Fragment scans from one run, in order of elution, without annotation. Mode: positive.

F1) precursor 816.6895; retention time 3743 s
30-100%: 655.8268, 184.0066 | 10-30%: 799.7051, 759.7443, 184.9477 | 0-10%: 798.8044, 791.1300, 774.8989, 755.0685, 724.2101, 719.5634, 694.5452, 691.6532, 683.5681, 676.3815, 637.6273, 601.5535, 592.7072, 555.3044, 447.3693, 446.5334, 384.3790

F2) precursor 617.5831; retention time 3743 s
30-100%: 599.6522, 307.2962 | 10-30%: 305.2699, 289.3487 | 0-10%: 600.5856, 581.5845, 351.3768, 333.3711, 327.4037, 311.3180, 293.1814, 279.2454, 265.3321, 247.2419, 193.2123, 149.1114, 135.1401

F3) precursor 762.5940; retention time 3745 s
30-100%: 184.0084 | 10-30%: 577.5250 | 0-10%: 744.7506, 621.6644, 395.3156, 394.2560, 393.3763, 392.2882, 369.3467, 186.0575, 185.0208

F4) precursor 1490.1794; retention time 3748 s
30-100%: 1224.7711, 981.0907, 913.6559, 758.7875, 733.5452, 732.7106, 731.7878, 583.2925, 420.3622, 392.3148, 369.2899, 364.3668 | 10-30%: 1349.1641, 983.0597, 982.0536, 901.4766, 891.9271, 885.5470, 862.9333, 854.7280, 756.8650, 617.7517

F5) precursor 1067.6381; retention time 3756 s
30-100%: 955.5141, 899.4522, 843.3895 | 10-30%: 1011.5792, 787.3253 | 0-10%: 975.2524, 920.8040, 633.1036, 620.4208, 443.4558, 419.0378, 400.4708, 352.4182, 349.0249, 309.7590, 280.8708, 275.7911, 215.9492, 139.9825

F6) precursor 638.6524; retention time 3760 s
30-100%: 593.6722 | 0-10%: 620.7006, 594.6912, 550.3450, 383.3401

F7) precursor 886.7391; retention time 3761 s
30-100%: 630.6124, 264.2679 | 10-30%: 648.6291, 282.2771, 252.2682 | 0-10%: 731.7822, 714.7236, 618.6081, 529.0291, 465.8903, 444.8279, 371.9230, 267.9134, 227.0892, 205.7767, 184.0732, 183.1033, 160.9349, 154.8622, 153.1868, 152.8109, 146.9775

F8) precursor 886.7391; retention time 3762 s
30-100%: 810.7504 | 10-30%: 850.8207, 828.7307 | 0-10%: 851.8998, 666.6747, 648.7592

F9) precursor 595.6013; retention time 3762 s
30-100%: 311.3127, 310.3087 | 10-30%: 328.3394, 327.3360, 312.3162, 309.3257 | 0-10%: 329.3425

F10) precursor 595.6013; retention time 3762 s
30-100%: 311.3161, 310.2881, 309.3461 | 10-30%: 576.6046, 328.3275, 327.2982 | 0-10%: 577.6633, 312.3712

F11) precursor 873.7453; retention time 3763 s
30-100%: 184.0728 | 10-30%: 186.0772, 185.0764 | 0-10%: 124.9995

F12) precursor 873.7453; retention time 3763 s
30-100%: 855.9044, 833.6969, 825.7665, 801.7505, 690.8215, 571.2205, 507.3116, 506.2784, 467.4505, 466.2583, 412.3784, 184.0304 | 10-30%: 843.0063, 728.4574, 719.3462, 589.5420, 430.4510

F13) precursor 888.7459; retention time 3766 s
30-100%: 812.7822 | 10-30%: 830.8136, 811.8308, 650.6110 | 0-10%: 870.9283, 870.0021, 852.7065, 851.8278, 850.9025, 829.7046, 648.9015

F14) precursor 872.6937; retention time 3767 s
30-100%: 184.0000 | 10-30%: 185.0368 | 0-10%: 855.0469, 608.4775, 607.5276, 506.4961, 466.5178, 186.1043

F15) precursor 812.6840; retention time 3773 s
30-100%: 650.6992, 632.6797 | 10-30%: 649.6899, 634.7324, 631.6963, 630.7646 | 0-10%: 648.7190, 633.6791, 620.7065, 264.2498

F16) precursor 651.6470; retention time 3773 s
30-100%: 633.7477, 341.3173 | 10-30%: 621.6532, 342.3394, 267.1178, 159.1116 | 0-10%: 631.8021, 367.2550, 313.2484, 293.1885, 265.1973, 243.1072, 225.2080, 223.1351, 213.1879, 207.1070, 199.2201, 197.0529, 181.0706, 173.1531, 165.0250, 145.1183

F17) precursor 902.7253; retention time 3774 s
30-100%: 896.2817, 883.9442, 874.5426, 866.6716, 846.4441, 845.5006, 844.8484, 843.8917, 840.9829, 825.0259, 815.2987, 719.6207, 697.1091, 656.3602, 646.0034, 618.3582 | 10-30%: 885.8427, 788.9235, 663.6722, 637.4816

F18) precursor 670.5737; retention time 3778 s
30-100%: 652.7422, 625.6464 | 10-30%: 653.7598, 607.6391, 385.4030 | 0-10%: 635.7463, 634.5664, 626.7504, 611.6072, 610.2332, 568.6960, 566.6279, 523.6140, 479.4867, 468.2740, 414.3236, 408.4209, 394.4699, 332.3878, 305.1686, 296.2220, 268.2767

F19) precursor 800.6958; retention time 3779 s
30-100%: 782.8696, 757.7173, 740.6731, 638.5902, 548.5439, 547.6402, 520.6794, 183.9979 | 10-30%: 790.3912, 783.8552, 758.6956, 741.5658, 625.4760, 618.6907, 507.1640, 409.4889, 295.2017 | 0-10%: 677.9360

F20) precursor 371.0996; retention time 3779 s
30-100%: 285.0086 | 10-30%: 299.0605, 195.0354, 116.9676 | 0-10%: 355.0681, 281.0500, 268.9773, 266.9981, 167.0552, 149.0445

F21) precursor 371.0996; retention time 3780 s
30-100%: 353.2978, 106.7635 | 10-30%: 296.1305, 124.1807, 83.3340 | 0-10%: 329.6239

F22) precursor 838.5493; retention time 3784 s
30-100%: 779.6382, 676.6740, 658.7422, 657.7616 | 10-30%: 778.7561, 675.6882, 656.7980 | 0-10%: 820.9673, 819.8347, 674.6594, 660.8238, 659.8796, 656.1518, 653.5909, 646.7384, 645.5992, 385.3779, 291.3202

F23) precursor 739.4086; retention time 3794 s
30-100%: 722.4188, 365.3026, 347.3116 | 10-30%: 721.7935, 482.4561, 339.9507 | 0-10%: 720.7334, 641.1011, 500.4958, 483.4744, 454.4517, 366.1890, 364.4518

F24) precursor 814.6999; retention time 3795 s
30-100%: 796.7249 | 10-30%: 771.6195, 673.6226, 634.7609, 629.6079 | 0-10%: 716.6492, 674.4714, 651.5275, 633.8043, 632.6499, 184.1273

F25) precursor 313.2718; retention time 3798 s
30-100%: 257.2133, 239.2259, 109.0692 | 10-30%: 221.2424, 137.1382, 123.1125, 95.1174 | 0-10%: 165.1491, 157.1620, 151.9178, 151.1646, 139.0715, 135.1016

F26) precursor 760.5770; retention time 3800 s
30-100%: 184.0076 | 10-30%: 619.6334, 505.1226, 280.9982 | 0-10%: 742.8466, 741.5891, 504.1874, 503.1635, 431.0863, 430.1200, 429.0677, 394.3747, 393.3101, 392.2973, 283.0271, 282.0199

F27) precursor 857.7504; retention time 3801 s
30-100%: 184.0726 | 10-30%: 673.5153, 207.9977, 185.0767 | 0-10%: 800.7289, 733.6008, 672.1927, 392.0029, 206.2020, 134.9864, 120.9650, 106.0375

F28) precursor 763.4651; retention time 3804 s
30-100%: 747.7396, 746.9241, 667.0465, 665.9918, 623.6493, 265.2691 | 10-30%: 703.7446, 584.5833, 507.6128, 501.3942, 184.1238

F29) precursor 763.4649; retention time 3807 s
30-100%: 183.9689 | 10-30%: 508.1089, 507.1588, 506.1868, 433.1594, 284.0597, 283.0435, 282.0327 | 0-10%: 746.3336, 745.2126, 664.6965, 505.3561, 431.0820, 430.2944, 429.0865, 371.1917, 358.0860, 357.0835, 285.0751, 281.0301, 186.1272, 185.0844

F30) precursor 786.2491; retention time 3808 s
30-100%: 767.6210, 743.4875, 726.8027, 645.6260, 623.6001, 503.0780, 184.0183 | 10-30%: 736.4550, 602.5254, 487.1857, 289.2559 | 0-10%: 532.1710, 393.3942

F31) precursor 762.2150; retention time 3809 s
30-100%: 505.1332, 184.0158 | 10-30%: 507.1261, 506.1418, 431.1107, 283.0451, 282.0553, 281.0116, 184.9865 | 0-10%: 745.2417, 620.6619, 504.2141, 503.1492, 433.1819, 432.0626, 430.0593, 429.1593, 357.1890, 356.1424, 343.0681, 285.0573, 284.0469

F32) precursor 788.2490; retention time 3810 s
30-100%: 769.8951, 759.2329, 756.1349, 732.3711, 559.6216, 184.0437 | 10-30%: 765.0109, 494.7255

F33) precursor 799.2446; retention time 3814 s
30-100%: 755.5205, 636.7699, 635.7762, 618.7202, 617.7426, 616.7811, 265.2916, 264.2578 | 10-30%: 780.9650, 637.8004, 634.7637, 633.8397, 619.7711, 615.7028, 266.2717 | 0-10%: 756.3690, 740.8301, 739.8624, 657.4769, 614.7737, 414.2469, 267.8265

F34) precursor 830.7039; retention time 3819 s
30-100%: 830.7131, 668.7106 | 10-30%: 812.8405, 787.6121, 689.9026, 183.9664 | 0-10%: 774.8026, 772.8994, 771.7075, 707.7684, 669.3108, 579.2689, 529.4674, 524.4570, 489.2903, 468.5422

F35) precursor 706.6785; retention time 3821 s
30-100%: 184.0727 | 10-30%: 264.2672 | 0-10%: 546.0524, 530.3514, 458.9870, 421.0830, 417.7717, 234.2139, 209.9317, 202.8083, 198.9659, 137.9440, 98.0008, 93.0435

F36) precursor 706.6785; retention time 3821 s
30-100%: 580.4805 | 10-30%: 689.7764, 581.5685, 579.5809, 441.7007, 214.1440 | 0-10%: 688.6041, 647.5544, 609.6334, 451.5338, 311.3665, 308.2671

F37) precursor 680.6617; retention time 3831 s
30-100%: 662.6738 | 10-30%: 663.6086, 622.7324, 607.7538, 424.4708, 383.3197, 314.3246 | 0-10%: 664.2129, 635.6664, 624.6357, 621.7237, 617.6009, 606.5753, 605.1364, 603.9626, 599.6243, 586.6719, 575.5757, 513.3428, 423.4193, 341.3912, 313.3008

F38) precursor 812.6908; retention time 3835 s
30-100%: 650.7389, 632.7703 | 10-30%: 649.6949, 631.8503, 620.7371 | 0-10%: 794.7007, 769.3724, 753.6791, 714.7811, 648.7560, 634.8290, 633.6609, 630.5917, 264.3179

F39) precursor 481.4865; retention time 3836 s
30-100%: 427.4692, 426.4767 | 10-30%: 425.4919, 406.4281 | 0-10%: 391.4316

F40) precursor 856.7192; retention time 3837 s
30-100%: 838.9568, 838.0411, 797.6602, 769.6021, 698.0034, 694.9086, 692.7162 | 10-30%: 821.8840, 814.9642, 757.7113, 741.3376, 715.4224, 675.2330, 673.7953, 602.2745, 519.2043, 468.3620, 311.2453, 184.0902 | 0-10%: 754.8120, 753.5057, 463.4479

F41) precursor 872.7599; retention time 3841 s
30-100%: 184.0728 | 10-30%: 634.6473, 185.0765 | 0-10%: 652.6605, 284.2937, 186.0772, 124.9994

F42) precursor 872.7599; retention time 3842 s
30-100%: 854.7610, 836.8865, 814.7882, 599.5394, 598.5297, 184.0353 | 10-30%: 855.7225, 838.7446, 829.6469, 814.0632, 652.8339, 590.2952, 517.3912, 466.2794, 185.0152 | 0-10%: 811.3989, 780.7561, 689.6144, 673.6449, 637.3756, 619.8245, 275.0803

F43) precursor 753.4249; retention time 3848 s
30-100%: 736.4596, 379.3738, 361.3962 | 10-30%: 340.0428 | 0-10%: 735.8273, 734.9613

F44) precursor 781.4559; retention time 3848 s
30-100%: 738.7953, 722.7260, 661.6388, 658.4744, 619.7742, 618.9038, 601.7151, 556.2922, 469.3744, 414.3830 | 10-30%: 264.2764

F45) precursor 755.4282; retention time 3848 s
30-100%: 738.3733, 697.6909, 381.4429, 380.4265, 379.4409, 363.4427, 361.4407 | 10-30%: 737.4506, 711.4374, 696.6660, 342.0499, 340.0707 | 0-10%: 736.8190, 695.4937, 694.6788, 623.9970, 577.6470, 572.7072, 499.7401, 398.3833, 325.3219, 195.1969

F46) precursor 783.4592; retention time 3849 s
30-100%: 724.6437, 621.7377, 603.7438 | 10-30%: 765.9819, 723.5280, 602.7165, 600.6599, 184.0393 | 0-10%: 740.6631, 739.6899, 725.4585, 687.9456, 683.5033, 651.8751, 605.9827, 601.7803, 441.2967, 387.2686, 265.3110

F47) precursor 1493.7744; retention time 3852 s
30-100%: 897.5397, 871.4999 | 10-30%: 896.7919, 623.5673, 597.5404 | 0-10%: 945.6088, 923.6581, 895.6433, 879.5304, 873.5487, 872.4537, 853.5590, 823.5781, 621.5789, 311.2131

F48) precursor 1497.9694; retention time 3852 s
30-100%: 900.4941, 899.5803, 898.5381, 874.6049, 873.5271, 872.5243 | 10-30%: 1479.2926, 897.6401, 875.5667, 871.5668, 625.6292, 624.5396, 623.5961, 600.6859, 599.6211, 598.5251 | 0-10%: 925.6528, 924.5243, 896.6632, 882.6406, 626.6940, 597.6005

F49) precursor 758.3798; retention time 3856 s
30-100%: 758.3805, 369.3347, 367.3196, 184.0726 | 10-30%: 395.3503, 392.2910, 339.2885 | 0-10%: 753.4120, 420.3206, 415.0308, 390.2762, 364.2596, 299.0593, 294.3141, 293.2818, 281.0469, 146.9813, 135.1166, 123.1158, 109.1010, 97.1014, 95.0853

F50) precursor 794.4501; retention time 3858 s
30-100%: 632.6813, 614.6705, 264.2782 | 10-30%: 616.7623 | 0-10%: 762.7570, 649.5831, 633.8832, 615.6642, 598.9250, 265.1398

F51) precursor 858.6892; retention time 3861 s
30-100%: 673.5698, 183.9995 | 10-30%: 771.4923 | 0-10%: 815.7563, 799.6169, 760.6709, 651.6539, 594.5120, 207.9395

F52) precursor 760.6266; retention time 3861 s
30-100%: 392.3018, 184.0262 | 10-30%: 742.6631, 369.3448 | 0-10%: 364.2825

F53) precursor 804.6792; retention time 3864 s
30-100%: 651.6263, 183.9986 | 10-30%: 748.2373, 745.7009, 706.7124, 663.7026, 613.0849, 538.2537, 464.1846 | 0-10%: 787.7650, 786.8877, 777.4543, 774.4138, 768.9401, 732.5278, 726.7249, 692.1750, 660.6302, 649.4224, 639.2875, 619.6777, 384.3022

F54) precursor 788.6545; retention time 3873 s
30-100%: 770.7933, 647.7921, 184.0069 | 10-30%: 396.3560, 394.3489, 393.2894, 392.3613 | 0-10%: 771.7242, 745.6646, 603.5803, 524.4896, 422.4388, 421.4237, 420.3568, 397.3322, 391.2500, 390.3228

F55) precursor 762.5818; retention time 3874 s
30-100%: 621.6611, 393.2640, 183.9902 | 10-30%: 744.7455, 394.3048, 392.2523 | 0-10%: 743.7189, 577.6404, 371.3808, 370.2868, 369.3364, 365.3648, 364.2542, 186.0309, 184.9689

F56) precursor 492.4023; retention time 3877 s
30-100%: 474.4941, 447.4209 | 10-30%: 458.2383, 450.2307, 448.0432, 438.5393, 437.2382, 432.3513, 195.0650 | 0-10%: 324.0528, 296.1817

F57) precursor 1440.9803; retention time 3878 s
30-100%: 1431.4629, 1408.9296, 1317.0671, 847.6957, 813.7946, 789.6407 | 10-30%: 1423.8295, 1406.4653, 1400.5048, 1395.4485, 1382.1437, 1352.6111, 1234.1809, 1219.1158, 1173.6335, 1106.1504, 1037.8701, 894.0896, 833.7788, 799.4417, 797.5470, 711.7537

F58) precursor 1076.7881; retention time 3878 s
30-100%: 184.0728 | 10-30%: 185.0765, 124.9995 | 0-10%: 186.0775, 98.9840

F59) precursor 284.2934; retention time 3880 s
30-100%: 284.2968 | 10-30%: 266.3177 | 0-10%: 278.2379, 256.1799, 247.2209, 229.2333, 227.2856, 222.9064, 207.1834, 170.2150, 154.0372, 153.0780, 150.1970, 136.0549, 115.0887, 109.1242, 101.0409, 69.0845

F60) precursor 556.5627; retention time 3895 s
30-100%: 556.5612, 538.5291 | 10-30%: 539.5941, 521.9108, 520.7210, 484.4264, 409.4977 | 0-10%: 529.6307, 496.3537, 402.4623, 387.2901, 371.2923, 350.2208, 221.0948, 199.0712, 153.0663

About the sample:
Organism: Mus musculus
MS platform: LTQ Orbitrap Velos
Method: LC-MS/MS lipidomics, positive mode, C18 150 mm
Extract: MPLEx chloroform/methanol, lipid phase
Time: 2 days
Strain: C57BL/6J
Treatment: mock (PBS)
Material: brain cortex
Project: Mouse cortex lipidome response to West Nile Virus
